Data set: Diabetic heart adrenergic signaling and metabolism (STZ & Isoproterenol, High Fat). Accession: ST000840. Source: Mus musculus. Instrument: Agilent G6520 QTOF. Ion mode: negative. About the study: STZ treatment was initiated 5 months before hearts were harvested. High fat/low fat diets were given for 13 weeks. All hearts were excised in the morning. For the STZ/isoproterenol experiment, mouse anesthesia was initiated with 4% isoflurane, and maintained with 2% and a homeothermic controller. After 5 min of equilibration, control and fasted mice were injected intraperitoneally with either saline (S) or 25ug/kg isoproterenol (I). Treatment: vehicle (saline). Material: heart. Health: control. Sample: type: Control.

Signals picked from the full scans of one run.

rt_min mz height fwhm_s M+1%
20.04 383.996 5.5e3 11 -
20.05 346.042 3.8e5 11 12
20.05 693.094 3.2e4 8 25
20.05 501.991 1.5e4 8 25
20.05 406.002 6.9e3 10 16
20.05 715.075 6.1e3 9 37
20.05 134.040 5.5e3 12 -
20.05 708.112 5.0e3 9 15
20.05 579.968 4.7e3 6 36
20.07 424.016 1.4e4 9 20
20.10 558.045 9.6e3 59 22
20.10 465.996 9.0e3 7 19
20.10 503.981 6.8e3 6 22
20.12 444.015 3.2e4 7 14
20.17 112.931 3.2e4 8 -
20.20 216.918 1.4e4 30 -
20.22 176.927 9.5e3 31 -
20.23 194.936 4.6e3 20 -
20.25 198.909 8.1e3 33 -
20.28 334.865 5.8e3 24 -
20.30 78.954 4.6e3 47 -
20.33 236.892 1.6e4 35 -
20.42 174.938 1.3e4 49 -
20.42 314.874 9.8e3 39 -
20.43 296.859 7.6e3 37 -
20.45 254.902 8.7e3 37 -
20.70 252.913 6.2e3 31 -
20.75 312.878 9.9e3 28 18
20.75 294.869 6.7e3 29 -
20.78 234.903 1.6e4 38 -
21.23 232.914 2.5e4 26 -
21.25 208.925 4.8e3 29 -
21.30 286.900 8.0e3 26 -
21.40 362.037 4.5e4 9 15
21.40 272.872 1.4e4 9 -
21.40 195.896 4.9e3 9 -
21.41 710.075 7.0e3 9 25
21.48 444.996 5.3e3 21 -
21.49 135.024 7.5e3 26 -
21.53 210.991 5.6e3 24 -
21.53 580.952 5.6e3 18 41
21.54 695.064 7.5e4 19 25
21.54 369.007 3.6e4 28 15
21.54 502.977 2.2e4 16 25
21.54 425.002 2.1e4 18 -
21.54 384.980 1.2e4 27 15
21.54 733.018 5.0e3 22 31
21.56 347.027 5.8e5 25 12
21.56 717.045 1.6e4 21 31
21.56 562.941 5.4e3 17 34
21.58 1043.101 6.0e3 18 40
21.59 406.988 1.2e4 22 -
21.63 404.983 5.8e3 28 13
21.69 116.923 8.4e3 12 -
21.71 446.950 1.9e4 11 27
21.71 136.884 5.5e3 9 13
21.73 176.886 1.2e4 12 -
21.73 195.896 9.6e3 12 -
21.73 136.885 6.6e3 12 -
21.74 194.896 5.4e4 12 -
21.74 134.887 1.7e4 10 -
21.74 196.895 5.1e3 13 16
21.76 272.871 2.8e4 13 -
21.76 273.871 6.3e3 12 -
21.78 350.847 6.4e3 13 27
21.91 289.055 6.2e4 8 13
21.91 271.045 5.3e4 8 12
21.91 405.057 1.0e4 9 12
21.91 336.004 7.6e3 11 -
21.91 155.038 5.0e3 7 7
21.96 662.134 2.7e4 10 29
21.96 358.021 1.0e4 9 21
21.96 330.561 9.5e3 10 28
21.96 597.126 4.9e3 6 21
21.98 298.057 1.6e5 8 11
21.98 320.038 6.4e3 9 12
21.98 435.997 5.9e3 9 22
22.14 232.914 2.1e4 22 -
22.19 286.900 6.6e3 21 -
22.24 205.026 7.3e3 8 13
22.32 116.019 6.6e3 12 -
22.32 293.985 5.6e3 14 -
22.34 191.010 1.1e5 12 7
22.34 372.956 2.9e4 15 20
22.34 111.003 2.2e4 13 8
22.36 294.981 2.1e4 13 16
22.36 301.001 6.5e3 13 -
22.36 450.931 5.3e3 16 -
22.37 197.030 3.0e4 12 -
22.37 371.960 7.0e3 15 -
22.39 378.976 8.1e3 15 -
24.01 426.006 5.7e4 12 13
24.03 447.988 6.8e3 12 18
24.68 462.050 6.1e4 11 17
24.68 230.520 2.2e4 13 21
24.68 308.495 1.1e4 12 29
24.69 484.031 8.3e3 12 21
24.71 260.503 4.7e3 11 -
24.74 292.879 5.5e3 252 25
25.89 172.949 1.5e4 329 -
